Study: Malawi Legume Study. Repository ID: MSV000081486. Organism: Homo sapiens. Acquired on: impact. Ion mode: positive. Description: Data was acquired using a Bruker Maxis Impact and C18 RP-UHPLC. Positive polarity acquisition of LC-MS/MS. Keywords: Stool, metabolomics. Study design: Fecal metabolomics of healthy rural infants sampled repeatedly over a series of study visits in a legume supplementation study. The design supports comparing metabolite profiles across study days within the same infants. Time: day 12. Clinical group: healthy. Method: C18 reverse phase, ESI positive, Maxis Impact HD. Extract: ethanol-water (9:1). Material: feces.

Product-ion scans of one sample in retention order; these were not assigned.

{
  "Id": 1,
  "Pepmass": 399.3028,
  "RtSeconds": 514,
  "msms": {"90.9774": 33, "136.0597": 33, "149.0975": 30, "153.1081": 32, "157.0847": 37, "184.8919": 100, "185.8751": 57, "185.9032": 37, "216.9257": 37, "240.1514": 49, "251.1265": 27, "267.1190": 29, "268.2820": 33, "269.3016": 29, "280.0534": 40, "285.1019": 33, "300.0967": 29, "319.1666": 27, "333.9090": 27, "351.9315": 30, "357.2802": 29, "396.3285": 33, "397.2935": 78}
}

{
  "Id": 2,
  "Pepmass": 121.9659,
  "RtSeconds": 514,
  "msms": {"95.0591": 62, "121.9649": 100}
}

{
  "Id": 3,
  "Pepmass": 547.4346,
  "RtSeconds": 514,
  "msms": {"80.9491": 7, "146.9853": 12, "177.1358": 7, "184.8835": 8, "212.2000": 9, "215.1412": 9, "233.0241": 7, "239.0746": 7, "273.1891": 20, "282.2820": 7, "290.1626": 10, "292.2226": 11, "293.1859": 21, "293.2139": 17, "302.2067": 8, "302.8136": 7, "331.1754": 10, "332.8658": 8, "338.0402": 8, "408.2379": 8, "444.7244": 8, "456.8351": 9, "479.1936": 9, "499.9318": 7, "545.2701": 7, "545.3397": 12, "545.4131": 15, "547.4346": 100}
}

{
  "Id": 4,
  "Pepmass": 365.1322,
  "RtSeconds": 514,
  "msms": {"80.9480": 14, "90.9767": 16, "135.0902": 5, "137.0585": 5, "158.9198": 7, "158.9472": 9, "162.9945": 5, "188.9942": 5, "190.9859": 5, "195.9779": 5, "226.9508": 16, "230.1417": 5, "249.1147": 4, "252.8787": 6, "257.0432": 5, "281.1882": 5, "298.9554": 5, "299.9341": 4, "303.2331": 6, "320.7063": 5, "363.1675": 5, "363.3338": 5, "365.1357": 100}
}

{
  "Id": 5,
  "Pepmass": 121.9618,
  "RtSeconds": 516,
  "msms": {"95.0858": 100, "96.0530": 95}
}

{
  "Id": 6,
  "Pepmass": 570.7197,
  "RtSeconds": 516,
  "msms": {"80.9469": 9, "99.0820": 7, "107.0683": 8, "117.0931": 15, "163.0012": 6, "183.0645": 7, "184.8893": 10, "186.1288": 20, "195.9759": 11, "215.1449": 8, "233.1760": 11, "264.2676": 10, "267.1809": 8, "284.2691": 7, "290.1636": 10, "301.8363": 6, "302.2215": 9, "305.8672": 10, "353.2037": 10, "496.8139": 9, "502.9386": 13, "536.4991": 9, "550.6497": 7, "554.5201": 9, "568.4413": 7, "568.5093": 10, "568.5724": 14, "570.7212": 100}
}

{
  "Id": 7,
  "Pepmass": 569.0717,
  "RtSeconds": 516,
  "msms": {"81.0320": 74, "89.0588": 35, "110.0215": 38, "175.1349": 78, "186.1259": 72, "215.1463": 34, "219.1988": 35, "226.9509": 100, "244.1653": 70, "263.2411": 30, "264.2508": 30, "282.2871": 50, "302.2035": 33, "313.2014": 35, "314.2047": 37, "315.1894": 41, "323.1507": 41, "331.2309": 33, "401.0558": 30, "409.7667": 33, "421.2969": 31, "449.2822": 31, "481.2756": 30, "546.4049": 52, "561.6659": 31, "563.3986": 51, "566.3605": 30, "567.4216": 41}
}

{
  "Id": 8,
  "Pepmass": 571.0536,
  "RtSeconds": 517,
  "msms": {"81.0304": 12, "87.0414": 5, "99.0796": 7, "117.0878": 12, "175.1346": 14, "184.8903": 7, "186.1264": 13, "215.1478": 11, "233.0327": 8, "233.1793": 13, "247.8133": 5, "255.1590": 5, "264.2668": 8, "273.1876": 8, "293.1699": 5, "447.2850": 8, "467.8098": 5, "532.3118": 5, "536.5079": 5, "545.3436": 5, "551.3708": 6, "568.3387": 9, "569.0642": 6, "569.4483": 8, "571.0533": 100}
}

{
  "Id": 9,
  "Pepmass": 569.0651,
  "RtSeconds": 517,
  "msms": {"81.0287": 34, "87.0424": 37, "107.1309": 43, "164.9366": 34, "175.1343": 66, "184.8880": 34, "186.1273": 32, "215.1461": 46, "226.9524": 100, "233.1696": 59, "244.1768": 59, "247.8334": 33, "267.1788": 98, "282.2780": 66, "298.2716": 35, "344.8506": 45, "351.2318": 49, "362.9438": 74, "364.2504": 49, "406.0563": 35, "407.1929": 34, "411.2240": 32, "505.3232": 33, "505.4658": 32, "516.3471": 33, "566.5572": 63, "567.3867": 49}
}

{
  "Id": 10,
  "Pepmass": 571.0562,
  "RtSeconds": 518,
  "msms": {"81.0293": 8, "117.0908": 13, "174.2025": 5, "175.1357": 7, "184.8880": 5, "186.1256": 11, "215.1482": 10, "233.1782": 5, "244.1646": 7, "267.1732": 5, "273.1866": 8, "342.7712": 4, "378.8144": 4, "389.2624": 5, "400.9537": 5, "429.2886": 8, "486.2495": 4, "496.3275": 4, "554.5089": 4, "568.3044": 5, "568.5639": 10, "569.4630": 5, "571.0519": 100}
}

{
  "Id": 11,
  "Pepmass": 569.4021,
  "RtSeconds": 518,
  "msms": {"81.0305": 88, "117.0916": 76, "175.1287": 100, "184.8898": 76, "186.1248": 72, "195.0998": 50, "215.1439": 50, "226.9504": 97, "233.1700": 49, "255.1616": 50, "273.1750": 57, "284.8154": 47, "311.3158": 47, "313.1972": 41, "364.8996": 53, "371.2444": 40, "426.6508": 47, "444.3833": 50, "458.3047": 49, "497.3287": 46, "506.4988": 47, "534.5275": 69, "567.1445": 41}
}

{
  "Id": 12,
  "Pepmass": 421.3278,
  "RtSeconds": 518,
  "msms": {"90.9775": 6, "91.9783": 6, "111.0395": 5, "127.1058": 6, "127.1462": 5, "133.0890": 5, "135.1160": 6, "145.9380": 5, "185.0794": 7, "201.0899": 5, "216.9212": 4, "223.1058": 8, "226.9512": 10, "234.1200": 7, "250.9564": 4, "256.1608": 7, "274.2179": 4, "288.9187": 5, "301.1325": 5, "312.8299": 6, "333.2721": 6, "334.2997": 6, "336.1988": 5, "350.8094": 4, "377.3287": 5, "405.3069": 5, "419.4314": 8, "421.3257": 100}
}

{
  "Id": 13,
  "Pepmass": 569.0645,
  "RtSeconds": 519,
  "msms": {"81.0318": 100, "117.0898": 83, "125.1334": 25, "158.1032": 24, "175.1332": 51, "184.8925": 23, "186.1262": 63, "215.1453": 46, "235.9748": 23, "244.1671": 48, "246.1859": 26, "247.8302": 54, "273.1826": 27, "280.8889": 26, "281.0394": 23, "282.1886": 26, "284.8140": 22, "310.3145": 25, "311.1924": 22, "311.3114": 28, "389.8973": 24, "404.7415": 22, "422.3282": 26, "467.3021": 28, "548.0873": 34, "563.3768": 26, "566.5674": 36}
}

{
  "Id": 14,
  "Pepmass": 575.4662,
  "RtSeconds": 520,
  "msms": {"155.0970": 6, "156.1087": 7, "175.1318": 8, "184.8902": 10, "184.9219": 10, "213.9857": 6, "223.1011": 7, "225.0323": 6, "229.1466": 7, "241.9912": 9, "252.8512": 6, "264.2703": 7, "293.2077": 5, "295.2201": 6, "315.1927": 5, "353.1127": 6, "379.1184": 6, "427.7363": 7, "484.8680": 10, "517.4258": 5, "554.4950": 6, "572.0612": 14, "572.5331": 12, "573.3475": 8, "573.3904": 7, "573.4477": 12, "573.4920": 8, "575.4633": 100}
}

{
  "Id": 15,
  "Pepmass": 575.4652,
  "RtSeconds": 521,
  "msms": {"119.0421": 5, "137.1368": 5, "157.1212": 5, "168.0413": 5, "179.1499": 7, "184.8891": 9, "211.1024": 5, "240.9779": 5, "247.1860": 6, "251.1607": 5, "268.9451": 5, "282.2813": 6, "293.2136": 6, "306.2746": 6, "320.2337": 5, "321.2433": 16, "336.9242": 5, "345.2355": 8, "346.8009": 6, "450.3787": 8, "459.3802": 6, "504.4334": 19, "505.4357": 14, "544.4042": 5, "572.4630": 6, "573.3635": 10, "573.4520": 22, "575.4656": 100}
}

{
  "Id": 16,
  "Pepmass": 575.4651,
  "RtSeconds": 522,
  "msms": {"87.0453": 10, "125.0302": 4, "148.0127": 5, "183.1955": 5, "184.8698": 7, "195.9634": 5, "239.0942": 6, "252.8791": 5, "264.2673": 5, "271.2006": 5, "293.2121": 14, "306.2724": 6, "312.9241": 7, "321.2421": 15, "323.2002": 4, "336.9400": 6, "347.7824": 5, "443.9457": 5, "504.4167": 11, "504.4429": 11, "505.4384": 13, "557.5424": 5, "572.0306": 5, "573.3629": 11, "573.4533": 26, "573.5010": 25, "573.9203": 6, "575.4619": 100}
}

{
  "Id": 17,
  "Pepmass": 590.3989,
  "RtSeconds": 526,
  "msms": {"81.0326": 10, "101.0952": 4, "117.0914": 7, "184.8919": 6, "186.1224": 11, "215.1479": 11, "244.1604": 6, "273.1854": 7, "301.1573": 6, "302.2179": 5, "302.6804": 6, "337.1133": 5, "352.8977": 5, "515.3359": 4, "571.0637": 7, "587.5500": 100, "588.3785": 7, "588.5507": 51, "588.8945": 7, "590.3992": 75}
}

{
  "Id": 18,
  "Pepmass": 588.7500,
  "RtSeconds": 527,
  "msms": {"81.0320": 98, "117.0916": 100, "174.0773": 35, "175.1399": 50, "186.1252": 77, "216.1475": 32, "224.1851": 51, "232.9783": 49, "291.2247": 47, "296.9930": 35, "302.2065": 36, "313.1972": 43, "315.9421": 39, "325.2358": 41, "371.2469": 55, "447.2220": 37, "447.2815": 43, "519.2513": 32, "584.8407": 43}
}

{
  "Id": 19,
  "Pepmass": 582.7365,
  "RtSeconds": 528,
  "msms": {"77.0530": 49, "87.0433": 50, "95.0822": 58, "102.0991": 37, "117.0899": 94, "135.1037": 36, "135.1204": 34, "195.9707": 41, "200.1087": 37, "201.1276": 37, "213.9964": 47, "233.1769": 86, "244.8413": 38, "252.2729": 38, "263.9600": 36, "264.2719": 97, "291.2185": 37, "317.8824": 36, "331.2089": 36, "331.7328": 50, "489.7308": 41, "494.9142": 40, "507.8969": 41, "562.4981": 35, "562.5372": 100, "579.8806": 55, "580.3563": 40, "580.6138": 36}
}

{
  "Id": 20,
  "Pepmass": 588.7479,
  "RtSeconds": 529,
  "msms": {"81.0310": 82, "99.0786": 34, "117.0708": 43, "117.0924": 93, "175.1334": 100, "184.8917": 38, "186.1232": 86, "215.1444": 98, "233.1766": 53, "244.1540": 38, "248.1633": 37, "267.1797": 73, "273.1898": 64, "302.2153": 55, "389.2555": 38, "429.2943": 34, "585.9062": 34, "586.5374": 73}
}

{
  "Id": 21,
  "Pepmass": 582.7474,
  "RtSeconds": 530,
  "msms": {"87.0436": 45, "87.9757": 51, "117.0940": 87, "119.0962": 37, "157.1027": 80, "175.1315": 56, "184.8501": 38, "186.1207": 69, "213.9780": 37, "215.1428": 67, "228.8160": 34, "233.0259": 36, "242.8468": 61, "244.1675": 100, "250.9118": 51, "266.2837": 47, "279.2314": 61, "288.9577": 40, "291.2325": 36, "293.2501": 34, "303.2276": 38, "325.0822": 40, "371.2362": 69, "380.2415": 64, "399.9492": 60, "482.6812": 55, "566.5616": 36, "580.3942": 61}
}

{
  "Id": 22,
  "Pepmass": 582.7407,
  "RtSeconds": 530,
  "msms": {"81.0316": 37, "82.9480": 21, "115.0740": 39, "117.0910": 100, "153.0871": 22, "170.0360": 28, "175.1330": 28, "175.1582": 20, "190.9011": 43, "193.1448": 20, "211.1772": 28, "215.1472": 47, "242.8245": 28, "247.8302": 24, "255.1492": 49, "260.0293": 24, "263.2378": 41, "263.9538": 32, "273.6967": 34, "303.2429": 45, "371.2447": 28, "487.3023": 21, "494.8921": 29, "514.7905": 33, "579.4891": 29, "580.3578": 26, "580.4717": 32, "581.1379": 22}
}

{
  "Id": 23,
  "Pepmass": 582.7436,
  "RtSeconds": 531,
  "msms": {"89.0609": 26, "100.0871": 30, "115.0648": 37, "117.0877": 66, "157.1279": 26, "184.8929": 100, "186.1241": 39, "191.0173": 33, "215.1566": 38, "233.1699": 37, "244.1647": 32, "247.8288": 31, "255.0612": 27, "262.2039": 29, "264.2701": 41, "267.1811": 32, "267.2080": 31, "267.2536": 34, "282.2786": 36, "299.1375": 39, "302.2013": 26, "384.3419": 27, "441.0080": 32, "445.2976": 38, "451.7630": 34, "535.5038": 50, "566.5526": 34, "567.4133": 35}
}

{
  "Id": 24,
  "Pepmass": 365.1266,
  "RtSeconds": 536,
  "msms": {"83.0519": 29, "87.0402": 31, "90.9748": 30, "106.0645": 55, "106.8840": 17, "123.0427": 20, "125.0712": 26, "135.0097": 24, "137.0570": 34, "158.9637": 100, "161.1320": 27, "165.0508": 18, "184.8907": 66, "195.9634": 19, "198.0256": 19, "226.9503": 67, "228.9196": 28, "247.0643": 20, "252.1058": 32, "259.1535": 28, "263.9685": 21, "270.8806": 23, "291.2313": 19, "296.8819": 29, "303.1484": 20, "311.2813": 35, "363.1859": 22}
}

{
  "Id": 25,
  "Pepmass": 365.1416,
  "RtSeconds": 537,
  "msms": {"81.0741": 26, "90.9756": 100, "121.1007": 42, "123.1187": 26, "133.0544": 25, "147.1195": 34, "151.0824": 22, "158.9711": 46, "161.1322": 41, "162.1141": 28, "181.0847": 23, "184.8897": 57, "189.1603": 19, "191.0835": 21, "203.1782": 27, "226.9486": 23, "233.2241": 25, "235.2383": 30, "252.8829": 40, "253.8769": 20, "293.1293": 24, "305.1360": 24, "306.1776": 19, "345.1653": 27, "363.1762": 32, "363.2132": 21, "363.2369": 29, "363.3171": 19}
}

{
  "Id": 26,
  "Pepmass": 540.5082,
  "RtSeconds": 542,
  "msms": {"171.1002": 7, "181.0828": 10, "189.0190": 9, "237.2212": 14, "241.2414": 9, "252.2694": 36, "253.2667": 11, "254.2471": 7, "262.2613": 8, "263.1259": 9, "270.2787": 31, "281.2957": 8, "282.2789": 16, "294.2808": 10, "295.8996": 15, "307.0515": 8, "327.2053": 8, "394.8644": 8, "431.4380": 8, "442.3907": 11, "481.4744": 8, "506.5002": 32, "522.4977": 14, "523.4983": 20, "524.4997": 100, "525.4886": 18, "538.3391": 15, "538.5524": 13}
}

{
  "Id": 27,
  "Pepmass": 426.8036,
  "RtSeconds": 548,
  "msms": {"90.9763": 41, "109.0615": 7, "147.0195": 11, "149.0944": 19, "163.1136": 9, "165.0914": 100, "175.1089": 8, "176.0874": 8, "189.1275": 14, "205.1228": 14, "219.1400": 19, "251.1306": 7, "261.1817": 17, "275.2096": 9, "285.2434": 7, "290.9702": 7, "294.2574": 9, "301.2164": 7, "312.8267": 9, "331.2698": 8, "359.2913": 7, "387.2353": 8, "401.3438": 14, "424.1872": 8, "424.2162": 8, "424.3412": 10, "425.2082": 18, "425.2902": 12}
}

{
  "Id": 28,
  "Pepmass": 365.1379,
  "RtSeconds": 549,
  "msms": {"90.9768": 10, "153.1672": 4, "158.9665": 9, "172.1045": 5, "182.0678": 2, "184.8923": 6, "187.1418": 2, "190.1143": 3, "191.0698": 5, "193.0766": 2, "195.0749": 3, "195.9756": 4, "214.0343": 3, "226.9535": 17, "231.0970": 3, "232.0637": 2, "239.0008": 3, "243.1118": 3, "252.8805": 3, "268.9923": 2, "285.1539": 3, "291.1134": 3, "297.0934": 2, "299.0408": 3, "321.1725": 5, "363.1590": 6, "363.2095": 3, "365.1380": 100}
}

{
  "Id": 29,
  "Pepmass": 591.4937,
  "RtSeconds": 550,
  "msms": {"117.0892": 9, "129.9513": 7, "226.9471": 16, "236.1298": 8, "267.2145": 8, "307.2192": 12, "309.1734": 8, "309.2322": 13, "313.1991": 8, "321.2378": 11, "321.2901": 16, "323.2547": 24, "343.1607": 8, "469.2548": 8, "496.8978": 9, "522.0524": 8, "555.3672": 8, "561.7880": 8, "588.3984": 23, "588.5484": 93, "588.8983": 31, "589.3054": 10, "589.3676": 37, "589.4135": 19, "589.4710": 58, "589.5587": 53, "589.7239": 23, "591.4951": 100}
}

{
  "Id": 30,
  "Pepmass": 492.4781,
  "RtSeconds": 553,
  "msms": {"82.9460": 6, "158.9622": 9, "224.2410": 11, "226.2379": 7, "236.2381": 77, "237.2373": 35, "252.2693": 19, "254.2531": 9, "256.2585": 5, "264.2690": 100, "265.2733": 35, "280.8702": 8, "282.2483": 10, "282.2802": 20, "334.0774": 6, "345.2355": 10, "423.1566": 7, "453.3409": 13, "462.4713": 9, "465.2263": 7, "474.4614": 13, "475.4606": 8, "475.9552": 6, "489.3055": 13, "489.3418": 17, "490.3388": 6, "490.4782": 6, "492.4730": 99}
}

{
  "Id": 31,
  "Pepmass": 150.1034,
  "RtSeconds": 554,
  "msms": {"80.9488": 6, "133.0739": 10, "150.1034": 100}
}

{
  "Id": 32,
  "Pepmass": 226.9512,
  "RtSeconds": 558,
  "msms": {"90.9772": 100, "143.9634": 6, "158.9624": 28, "161.9673": 4, "185.0873": 4}
}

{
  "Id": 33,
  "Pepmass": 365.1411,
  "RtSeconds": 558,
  "msms": {"80.9450": 3, "87.9773": 3, "90.9777": 20, "111.1183": 2, "127.1117": 2, "138.0409": 3, "147.0152": 4, "158.9643": 18, "165.0158": 2, "190.0611": 3, "195.0983": 3, "226.9493": 6, "233.8862": 2, "235.1352": 3, "237.1123": 4, "243.1013": 6, "245.1217": 3, "295.8955": 2, "296.9152": 2, "298.8895": 2, "298.9742": 3, "321.9158": 2, "347.1867": 2, "347.2216": 3, "363.1732": 3, "365.1372": 100}
}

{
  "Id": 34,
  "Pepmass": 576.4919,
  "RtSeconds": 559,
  "msms": {"80.9454": 8, "84.0186": 9, "87.0483": 17, "125.0798": 11, "147.0140": 9, "169.0366": 10, "179.0610": 9, "184.8908": 8, "195.1420": 8, "195.9700": 8, "203.1228": 9, "226.9495": 14, "241.0068": 9, "251.0178": 10, "367.1657": 9, "391.0533": 8, "509.0015": 10, "527.3450": 15, "555.2725": 8, "573.0392": 9, "573.3599": 30, "573.3972": 17, "573.4444": 16, "573.4995": 28, "574.3707": 11, "574.4587": 13, "574.5028": 13, "576.4883": 100}
}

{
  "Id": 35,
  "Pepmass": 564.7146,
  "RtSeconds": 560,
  "msms": {"77.9684": 11, "90.9772": 13, "195.9724": 10, "202.8988": 11, "226.9483": 47, "227.9531": 11, "236.2393": 17, "262.2524": 11, "264.2679": 100, "265.2751": 26, "281.2944": 22, "282.2780": 37, "299.3307": 10, "310.3085": 38, "317.8867": 13, "354.0755": 10, "411.2662": 10, "515.3072": 11, "544.5057": 27, "545.5146": 15, "550.5181": 10, "561.3239": 33, "561.5314": 13, "561.6115": 13, "562.3298": 60, "562.3995": 13, "562.4398": 16, "564.7222": 55}
}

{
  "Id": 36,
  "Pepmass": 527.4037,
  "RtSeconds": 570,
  "msms": {"146.9154": 4, "164.9284": 4, "167.0845": 4, "168.1041": 4, "189.0919": 5, "209.0673": 4, "237.1115": 4, "238.2522": 4, "245.1461": 17, "250.2539": 24, "251.2580": 7, "252.2684": 7, "259.0012": 4, "268.2420": 4, "270.2841": 4, "273.1823": 7, "283.0875": 4, "291.2783": 4, "299.1970": 5, "327.2317": 31, "328.2298": 12, "506.5028": 7, "508.4992": 9, "525.1387": 4, "525.1848": 5, "525.2797": 8, "525.4245": 5, "527.4083": 100}
}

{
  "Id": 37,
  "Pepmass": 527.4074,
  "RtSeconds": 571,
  "msms": {"107.0864": 6, "137.1345": 8, "141.1326": 11, "178.1210": 6, "211.1030": 8, "226.9565": 9, "245.1507": 11, "252.2684": 12, "256.2665": 8, "270.2804": 17, "271.2885": 13, "280.2682": 10, "282.1058": 6, "299.1964": 8, "324.2780": 6, "327.2266": 52, "329.2367": 13, "495.0439": 8, "506.5052": 8, "508.4583": 16, "508.5089": 75, "509.5083": 8, "524.3290": 8, "525.2672": 8, "525.3544": 9, "525.4473": 9, "525.7760": 6, "527.4038": 100}
}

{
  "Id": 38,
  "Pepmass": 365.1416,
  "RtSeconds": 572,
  "msms": {"125.0224": 4, "147.0043": 4, "158.9625": 3, "162.0154": 2, "162.9968": 2, "169.0471": 3, "171.0999": 2, "206.0936": 4, "206.1217": 4, "218.9199": 2, "223.0579": 3, "223.0971": 3, "223.1231": 3, "233.0218": 3, "237.1069": 3, "248.0870": 3, "266.0661": 3, "282.2474": 4, "298.1808": 3, "307.1612": 2, "310.1485": 4, "324.3444": 3, "336.1046": 3, "347.1805": 3, "348.1747": 3, "363.1826": 5, "363.2464": 4, "365.1380": 100}
}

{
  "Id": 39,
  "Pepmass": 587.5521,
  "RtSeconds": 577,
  "msms": {"81.0670": 3, "90.9756": 3, "109.1044": 4, "158.9648": 7, "176.1011": 4, "192.9482": 4, "193.2018": 3, "213.9818": 4, "226.9490": 4, "227.9465": 4, "247.2372": 3, "254.0542": 4, "256.1175": 3, "264.2658": 11, "267.2225": 3, "282.2912": 4, "287.1576": 3, "315.1527": 4, "321.2374": 7, "330.1614": 3, "419.2545": 5, "494.8990": 4, "521.8471": 4, "531.5010": 4, "553.4185": 5, "554.4111": 4, "585.3351": 4, "587.5486": 100}
}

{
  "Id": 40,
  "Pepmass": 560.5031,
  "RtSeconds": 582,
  "msms": {"83.0853": 7, "90.9794": 7, "114.1007": 8, "123.0450": 7, "139.1065": 7, "151.1412": 8, "158.9673": 9, "177.1139": 7, "184.8971": 8, "195.1351": 6, "207.1783": 7, "219.2183": 8, "250.8395": 9, "255.0561": 7, "259.0020": 12, "263.9604": 13, "332.2046": 7, "373.1693": 6, "405.2116": 8, "427.2063": 7, "492.9330": 7, "511.4802": 7, "539.5233": 15, "557.2979": 8, "557.4808": 17, "557.5497": 12, "558.4992": 6, "560.4985": 100}
}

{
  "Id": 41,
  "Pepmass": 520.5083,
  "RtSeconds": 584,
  "msms": {"83.0597": 9, "95.0201": 12, "101.0720": 8, "124.0565": 14, "143.0616": 8, "170.0285": 20, "179.1078": 8, "205.1152": 9, "226.9537": 14, "233.1164": 9, "245.0971": 8, "252.2686": 21, "263.9547": 13, "264.2706": 100, "265.2709": 32, "282.2689": 14, "282.2856": 17, "293.1816": 9, "308.1574": 13, "446.7459": 9, "491.5016": 14, "505.2746": 9, "517.2776": 9, "517.3488": 23, "518.0812": 12, "518.2645": 12, "518.3708": 15, "520.5145": 70}
}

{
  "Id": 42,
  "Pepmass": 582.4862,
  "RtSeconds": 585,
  "msms": {"87.0457": 17, "101.0732": 15, "141.1298": 13, "151.1082": 10, "157.1221": 10, "211.1496": 9, "236.9993": 11, "237.2229": 12, "240.0225": 9, "258.1734": 13, "264.2657": 33, "265.2752": 12, "269.2667": 9, "280.3036": 14, "282.2774": 27, "298.3076": 26, "369.6692": 11, "378.9038": 10, "493.2105": 11, "548.5385": 14, "564.5463": 11, "565.5261": 10, "566.5592": 32, "567.5553": 32, "579.2875": 19, "579.4955": 12, "580.3901": 15, "582.4794": 100}
}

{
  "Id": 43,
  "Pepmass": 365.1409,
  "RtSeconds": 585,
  "msms": {"90.9822": 3, "123.0430": 2, "127.0829": 3, "151.0943": 2, "158.9618": 2, "160.0359": 3, "163.0716": 2, "217.0819": 2, "223.0933": 3, "226.9536": 6, "234.0840": 4, "243.0992": 4, "261.1496": 2, "263.1630": 2, "265.1273": 2, "279.1242": 3, "295.0048": 2, "295.1103": 2, "307.1546": 2, "321.9128": 2, "323.9384": 2, "348.1904": 5, "349.1160": 4, "360.6760": 2, "363.1281": 2, "363.1903": 4, "363.2234": 4, "365.1364": 100}
}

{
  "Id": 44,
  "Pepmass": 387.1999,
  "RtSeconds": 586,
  "msms": {"80.0231": 5, "82.9448": 4, "123.0409": 4, "138.0647": 4, "149.1350": 4, "152.0048": 3, "157.0627": 2, "164.0833": 3, "166.0216": 3, "169.0207": 3, "181.0833": 3, "183.0640": 3, "195.0980": 3, "216.9244": 3, "225.0292": 3, "237.1135": 3, "321.0404": 4, "321.2551": 4, "325.1684": 3, "384.8915": 3, "385.1866": 11, "385.2244": 10, "385.2555": 28, "387.2003": 100}
}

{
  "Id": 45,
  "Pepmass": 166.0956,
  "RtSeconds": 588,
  "msms": {"124.0872": 100, "125.0724": 8, "166.0986": 99}
}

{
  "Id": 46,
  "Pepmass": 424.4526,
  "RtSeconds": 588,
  "msms": {"89.0592": 6, "90.9772": 20, "122.0170": 5, "123.0393": 5, "124.0461": 5, "131.0065": 5, "134.9628": 5, "151.0374": 5, "153.0562": 8, "158.9650": 9, "162.9936": 6, "170.0439": 6, "172.1700": 9, "175.1077": 6, "184.8902": 8, "195.1211": 6, "195.9760": 6, "205.0930": 7, "249.1079": 5, "255.1251": 5, "258.0159": 10, "288.1431": 6, "335.1420": 5, "379.3058": 5, "385.2415": 7, "405.2347": 5, "422.2426": 5, "424.4533": 100}
}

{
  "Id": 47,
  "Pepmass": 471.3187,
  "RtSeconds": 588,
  "msms": {"136.0865": 45, "140.0657": 69, "148.0090": 61, "167.0803": 49, "168.0408": 84, "170.0157": 57, "181.0777": 49, "187.0030": 63, "188.0784": 41, "216.9158": 35, "233.0276": 51, "234.0101": 43, "237.9778": 51, "243.0941": 61, "249.9615": 47, "279.9810": 67, "288.0846": 55, "295.8982": 84, "324.2585": 37, "337.1024": 78, "337.9801": 53, "343.2187": 37, "344.2112": 39, "357.1316": 39, "407.1599": 49, "417.7917": 80, "426.3028": 45, "469.3115": 100}
}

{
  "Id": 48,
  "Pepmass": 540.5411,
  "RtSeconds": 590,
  "msms": {"121.0947": 8, "170.0285": 9, "184.8918": 7, "252.2701": 13, "256.2337": 8, "256.2675": 8, "264.2690": 100, "265.2739": 15, "266.2855": 22, "270.2887": 8, "271.2868": 9, "282.2815": 16, "283.2887": 8, "284.2907": 25, "285.3021": 9, "337.1046": 8, "354.1984": 7, "495.1869": 7, "502.4990": 16, "504.5266": 10, "520.5090": 54, "521.5157": 33, "522.5242": 100, "523.5287": 35, "537.2603": 14, "537.5341": 9, "538.5243": 12, "540.5424": 77}
}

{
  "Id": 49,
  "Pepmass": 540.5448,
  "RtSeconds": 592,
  "msms": {"81.0678": 7, "87.9761": 6, "109.1015": 6, "195.9698": 6, "226.9527": 7, "252.2614": 8, "256.2652": 19, "257.2591": 8, "264.2698": 58, "265.2729": 12, "266.2848": 20, "274.2839": 8, "282.2789": 22, "284.2966": 31, "302.3098": 7, "325.9959": 6, "353.1931": 6, "371.1954": 6, "427.0741": 6, "500.7956": 6, "520.5075": 30, "521.0020": 6, "521.5109": 21, "522.5270": 69, "523.5316": 21, "537.2684": 10, "538.8422": 19, "540.5405": 100}
}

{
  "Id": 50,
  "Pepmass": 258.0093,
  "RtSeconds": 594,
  "msms": {"80.9455": 6, "87.9774": 6, "90.9754": 100, "104.0086": 17, "108.9872": 6, "118.0666": 4, "120.9894": 11, "147.0132": 8, "148.0121": 11, "149.1088": 5, "172.1166": 9, "189.0231": 6, "190.0189": 18, "190.9724": 12, "213.0061": 4, "214.9391": 5, "239.1401": 6, "240.2699": 10, "242.2000": 4, "256.2614": 8}
}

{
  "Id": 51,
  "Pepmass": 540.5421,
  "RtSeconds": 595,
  "msms": {"226.9518": 4, "237.1039": 4, "240.2682": 4, "242.2485": 11, "256.2624": 12, "264.2683": 14, "265.2672": 6, "266.2830": 15, "268.2903": 4, "282.2713": 7, "283.2595": 4, "284.2947": 18, "302.3065": 11, "307.1564": 4, "430.3608": 5, "471.2289": 4, "504.4964": 5, "520.5095": 21, "521.5075": 5, "522.5262": 41, "523.5289": 31, "524.5425": 4, "537.3301": 4, "537.5371": 8, "538.1710": 4, "538.5347": 6, "538.8494": 5, "540.5342": 100}
}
